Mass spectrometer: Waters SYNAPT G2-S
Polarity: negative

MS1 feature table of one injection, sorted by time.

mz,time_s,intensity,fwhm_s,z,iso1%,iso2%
517.264,390,4.0e2,61,-,-,-
531.278,393,1.1e3,33,-,-,-
533.293,393,1.1e3,32,-,-,-
523.216,393,1.0e3,32,-,-,-
333.206,393,8.6e2,37,-,-,-
267.161,393,6.5e2,37,-,-,-
162.023,393,6.2e2,65,-,-,-
327.216,393,6.2e2,28,-,-,-
373.148,393,5.8e2,24,-,-,-
481.168,393,5.4e2,45,-,-,-
103.004,393,4.5e2,40,-,-,-
519.279,393,3.7e2,65,-,-,-
439.234,393,3.7e2,32,-,-,-
362.164,393,3.7e2,36,-,-,-
401.180,398,1.1e3,36,-,-,-
507.222,398,1.1e3,49,-,-,-
387.237,398,7.3e2,36,-,-,-
525.195,398,6.2e2,28,-,-,-
547.177,398,6.1e2,40,-,-,-
361.185,398,6.1e2,17,-,-,-
343.212,398,6.1e2,57,-,-,-
469.205,398,5.6e2,28,-,-,-
385.223,398,4.6e2,49,-,-,-
281.138,402,1.0e3,40,-,-,-
337.164,402,9.5e2,32,-,-,-
411.237,402,6.9e2,25,-,-,-
475.254,402,6.8e2,45,-,-,-
311.186,402,5.8e2,60,-,-,-
329.197,402,5.4e2,52,-,-,-
251.165,405,9.8e2,24,-,-,-
395.170,405,8.2e2,29,-,-,-
341.159,405,5.2e2,17,-,-,-
435.165,405,4.9e2,37,-,-,-
461.181,405,3.9e2,45,-,-,-
465.176,410,1.2e3,17,-,-,-
517.300,410,1.1e3,52,-,-,-
285.170,410,9.9e2,77,-,-,-
321.169,410,9.7e2,24,-,-,-
375.144,410,8.1e2,32,-,-,-
339.143,410,5.9e2,52,-,-,-
